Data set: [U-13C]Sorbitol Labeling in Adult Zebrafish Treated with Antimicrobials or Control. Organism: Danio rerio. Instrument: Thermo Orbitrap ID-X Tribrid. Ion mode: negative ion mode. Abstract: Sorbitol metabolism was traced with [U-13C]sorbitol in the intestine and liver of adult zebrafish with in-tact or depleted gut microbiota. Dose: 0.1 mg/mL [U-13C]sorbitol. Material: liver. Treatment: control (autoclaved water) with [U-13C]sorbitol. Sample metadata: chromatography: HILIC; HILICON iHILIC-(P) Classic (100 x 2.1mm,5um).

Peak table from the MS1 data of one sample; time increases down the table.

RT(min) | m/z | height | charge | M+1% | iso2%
9.84 | 270.104 | 3.4e3 | - | - | -
9.85 | 328.059 | 4.6e4 | 1 | 9 | 4
9.85 | 613.161 | 9.6e3 | 1 | 28 | -
9.85 | 635.143 | 3.5e3 | - | - | -
9.86 | 78.959 | 2.0e4 | - | - | -
9.86 | 306.090 | 8.6e3 | - | - | -
9.86 | 306.061 | 4.5e3 | - | - | -
9.86 | 306.096 | 3.1e3 | - | - | -
9.87 | 272.088 | 6.6e3 | 1 | 10 | -
9.87 | 151.043 | 3.8e3 | - | - | -
9.87 | 324.094 | 3.2e3 | - | - | -
9.88 | 309.075 | 7.4e3 | 1 | 18 | -
9.88 | 243.011 | 3.1e3 | - | - | -
9.89 | 76.520 | 5.2e3 | - | - | -
9.89 | 76.519 | 3.5e3 | - | - | -
9.90 | 120.038 | 1.6e4 | - | - | -
9.90 | 88.041 | 3.8e3 | - | - | -
9.92 | 89.025 | 1.2e5 | - | - | -
9.92 | 306.086 | 2.0e4 | - | - | -
9.92 | 307.076 | 1.7e4 | - | - | -
9.92 | 87.009 | 4.1e3 | - | - | -
9.93 | 489.143 | 3.4e4 | 1 | 15 | -
9.94 | 127.898 | 3.3e3 | - | - | -
9.95 | 175.047 | 1.9e4 | - | - | -
9.95 | 132.041 | 8.4e3 | - | - | -
9.95 | 156.992 | 4.4e3 | - | - | -
9.95 | 105.019 | 3.6e3 | - | - | -
9.95 | 89.036 | 3.3e3 | - | - | -
9.96 | 168.046 | 3.2e4 | - | - | -
9.96 | 96.970 | 5.4e3 | - | - | -
9.97 | 242.086 | 5.4e4 | 1 | 7 | 64
9.97 | 242.088 | 4.3e4 | 1 | 8 | 80
9.97 | 168.047 | 3.6e4 | - | - | -
9.97 | 242.072 | 2.5e4 | - | - | -
9.97 | 242.092 | 1.3e4 | - | - | -
9.97 | 73.030 | 5.8e3 | - | - | -
9.97 | 243.090 | 3.3e3 | - | - | -
9.97 | 191.021 | 3.1e3 | - | - | -
9.97 | 146.042 | 1.5e4 | - | - | -
9.97 | 119.037 | 1.2e4 | - | - | -
9.97 | 245.054 | 3.8e3 | - | - | -
9.97 | 507.150 | 3.4e3 | - | - | -
9.98 | 180.030 | 1.5e4 | - | - | -
9.98 | 608.213 | 9.1e3 | 1 | 29 | -
9.98 | 173.423 | 5.0e3 | - | - | -
9.98 | 129.039 | 4.5e3 | - | - | -
9.98 | 169.040 | 4.5e3 | - | - | -
9.98 | 143.036 | 3.9e3 | - | - | -
9.99 | 228.064 | 1.3e4 | 1 | 8 | -
9.99 | 218.037 | 6.5e3 | 1 | 22 | 42
9.99 | 244.058 | 3.5e3 | - | - | -
10.00 | 218.035 | 1.2e4 | 1 | 12 | 32
10.00 | 324.083 | 1.0e4 | - | - | -
10.00 | 180.032 | 7.7e3 | - | - | -
10.00 | 173.424 | 4.2e3 | - | - | -
10.01 | 122.985 | 3.4e4 | - | - | -
10.01 | 135.030 | 8.0e3 | - | - | -
10.01 | 132.041 | 7.2e3 | - | - | -
10.01 | 68.996 | 6.4e3 | - | - | -
10.01 | 103.041 | 5.1e3 | - | - | -
10.01 | 75.009 | 3.7e3 | - | - | -
10.02 | 168.049 | 1.3e4 | - | - | -
10.02 | 168.029 | 6.2e3 | - | - | -
10.02 | 175.049 | 5.0e3 | - | - | -
10.02 | 168.053 | 3.2e3 | - | - | -
10.02 | 147.947 | 3.1e3 | - | - | -
10.02 | 141.014 | 3.1e3 | - | - | -
10.03 | 329.113 | 9.1e4 | 1 | 6 | -
10.03 | 662.103 | 1.8e4 | 1 | 20 | 4
10.03 | 243.077 | 6.2e3 | - | - | -
10.03 | 321.087 | 3.6e3 | - | - | -
10.04 | 170.049 | 3.5e3 | - | - | -
10.05 | 228.049 | 6.7e3 | - | - | -
10.05 | 205.035 | 4.1e3 | - | - | -
10.05 | 162.984 | 3.7e3 | - | - | -
10.07 | 154.027 | 7.3e3 | - | - | -
10.08 | 228.051 | 3.3e3 | 1 | 27 | -
10.10 | 114.937 | 1.5e4 | - | - | -
10.10 | 173.057 | 6.8e3 | - | - | -
10.11 | 173.058 | 3.2e3 | - | - | -
10.13 | 248.975 | 3.2e3 | - | - | -
10.14 | 88.041 | 3.3e3 | - | - | -
10.16 | 242.073 | 6.6e3 | - | - | -
10.16 | 141.014 | 5.7e3 | - | - | -
10.16 | 177.040 | 4.0e3 | - | - | -
10.16 | 225.061 | 3.2e3 | - | - | -
10.17 | 125.900 | 5.4e4 | - | - | -
10.18 | 154.062 | 3.5e4 | - | - | -
10.18 | 112.999 | 8.7e3 | - | - | -
10.19 | 124.007 | 5.6e3 | - | - | -
10.19 | 270.103 | 3.9e3 | 1 | 18 | -
10.19 | 113.989 | 3.3e3 | - | - | -
10.20 | 161.045 | 2.3e4 | 1 | 5 | -
10.20 | 98.025 | 1.5e4 | - | - | -
10.21 | 201.027 | 3.2e3 | - | - | -
10.23 | 101.024 | 1.4e4 | - | - | -
10.23 | 185.056 | 5.1e3 | - | - | -
10.24 | 78.959 | 1.9e4 | - | - | -
10.25 | 182.989 | 9.8e4 | - | - | -
10.25 | 184.037 | 3.9e3 | - | - | -
10.26 | 115.040 | 6.4e3 | - | - | -
10.26 | 203.067 | 4.2e3 | - | - | -
10.27 | 99.007 | 6.0e3 | - | - | -
10.27 | 115.003 | 3.8e3 | - | - | -
10.27 | 179.046 | 3.3e3 | - | - | -
10.29 | 112.052 | 1.1e4 | - | - | -
10.30 | 99.020 | 5.1e3 | - | - | -
10.30 | 213.017 | 4.0e3 | - | - | -
10.30 | 214.033 | 3.1e3 | - | - | -
10.31 | 88.040 | 2.6e4 | - | - | -
10.31 | 132.033 | 3.8e3 | - | - | -
10.32 | 123.902 | 1.1e5 | - | - | -
10.32 | 403.556 | 1.4e4 | 2 | 34 | -
10.32 | 127.897 | 8.2e3 | - | - | -
10.32 | 114.019 | 3.5e3 | - | - | -
10.33 | 143.021 | 6.1e3 | - | - | -
10.33 | 141.013 | 5.2e3 | - | - | -
10.33 | 174.992 | 4.5e3 | - | - | -
10.34 | 68.996 | 4.0e4 | - | - | -
10.36 | 116.072 | 1.3e4 | 1 | 6 | -
10.37 | 112.999 | 7.2e3 | - | - | -
10.37 | 201.025 | 6.3e3 | - | - | -
10.37 | 116.935 | 5.0e3 | - | - | -
10.38 | 248.973 | 7.3e3 | - | - | -
10.38 | 141.013 | 5.2e3 | - | - | -
10.38 | 113.989 | 3.3e3 | - | - | -
10.39 | 143.071 | 3.5e3 | - | - | -
10.40 | 120.038 | 2.6e4 | - | - | -
10.40 | 128.010 | 3.5e3 | - | - | -
10.40 | 87.045 | 3.1e3 | - | - | -
10.41 | 103.040 | 3.4e4 | - | - | -
10.41 | 293.176 | 1.0e4 | - | - | -
10.41 | 243.009 | 7.2e3 | - | - | -
10.41 | 156.001 | 4.5e3 | - | - | -
10.41 | 87.003 | 4.2e3 | - | - | -
10.41 | 162.040 | 3.4e3 | - | - | -
10.42 | 94.981 | 4.6e4 | - | - | -
10.42 | 665.120 | 6.7e3 | 1 | 28 | -
10.42 | 127.015 | 6.3e3 | - | - | -
10.42 | 111.020 | 4.2e3 | - | - | -
10.43 | 114.936 | 3.1e4 | - | - | -
10.43 | 141.014 | 9.6e3 | - | - | -
10.43 | 121.031 | 5.8e3 | - | - | -
10.43 | 124.040 | 4.5e3 | - | - | -
10.44 | 68.996 | 4.3e4 | - | - | -
10.44 | 156.991 | 2.5e4 | 1 | 4 | -
10.44 | 75.009 | 9.4e3 | - | - | -
10.44 | 143.035 | 9.2e3 | - | - | -
10.45 | 664.117 | 3.1e4 | - | - | -
10.45 | 202.079 | 7.9e3 | - | - | -
10.45 | 566.157 | 4.8e3 | 1 | 16 | -
10.45 | 143.107 | 3.9e3 | - | - | -
10.45 | 645.186 | 3.8e3 | 1 | 31 | -
10.46 | 142.020 | 6.1e4 | - | - | -
10.46 | 162.982 | 4.3e4 | - | - | -
10.46 | 217.003 | 4.1e4 | - | - | -
10.46 | 503.162 | 3.8e4 | 1 | 17 | 6
10.46 | 223.020 | 6.1e3 | - | - | -
10.46 | 101.061 | 4.7e3 | - | - | -
10.46 | 171.102 | 3.8e3 | - | - | -
10.47 | 145.050 | 1.3e4 | - | - | -
10.47 | 112.999 | 8.7e3 | - | - | -
10.47 | 88.004 | 5.1e3 | - | - | -
10.47 | 106.041 | 4.2e3 | - | - | -
10.47 | 76.970 | 3.7e3 | - | - | -
10.48 | 167.997 | 1.0e5 | 1 | 2 | 2
10.48 | 129.056 | 6.1e3 | - | - | -
10.48 | 149.944 | 4.6e3 | - | - | -
10.48 | 341.109 | 4.2e3 | - | - | -
10.49 | 125.900 | 5.8e4 | - | - | -
10.49 | 116.934 | 1.0e4 | - | - | -
10.49 | 270.101 | 6.4e3 | 1 | 11 | -
10.50 | 123.902 | 1.2e5 | - | - | -
10.50 | 132.868 | 8.7e3 | - | - | -
10.51 | 147.946 | 1.0e4 | - | - | -
10.51 | 196.938 | 3.2e3 | - | - | -
10.52 | 182.989 | 1.1e5 | 1 | 2 | -
10.52 | 83.025 | 2.1e4 | - | - | -
10.52 | 181.009 | 3.7e3 | - | - | -
10.52 | 119.032 | 3.3e3 | - | - | -
10.53 | 130.087 | 2.3e4 | 1 | 7 | -
10.53 | 146.025 | 4.8e3 | - | - | -
10.53 | 121.031 | 4.8e3 | - | - | -
10.54 | 118.993 | 1.1e4 | - | - | -
10.54 | 143.991 | 4.6e3 | - | - | -
10.56 | 146.966 | 1.0e5 | - | - | -
10.56 | 141.018 | 2.6e4 | - | - | -
10.56 | 141.020 | 2.3e4 | - | - | -
10.56 | 143.021 | 7.0e3 | - | - | -
10.56 | 109.040 | 3.2e3 | - | - | -
10.57 | 99.006 | 1.9e4 | - | - | -
10.57 | 151.043 | 3.8e3 | - | - | -
10.58 | 114.936 | 2.6e4 | - | - | -
10.60 | 123.902 | 9.7e4 | - | - | -
10.60 | 99.008 | 5.1e3 | - | - | -
10.60 | 335.012 | 4.0e3 | - | - | -
10.61 | 116.935 | 6.1e3 | - | - | -
10.61 | 134.865 | 4.4e3 | - | - | -
10.61 | 145.014 | 3.0e3 | - | - | -
10.62 | 247.049 | 3.5e3 | - | - | -
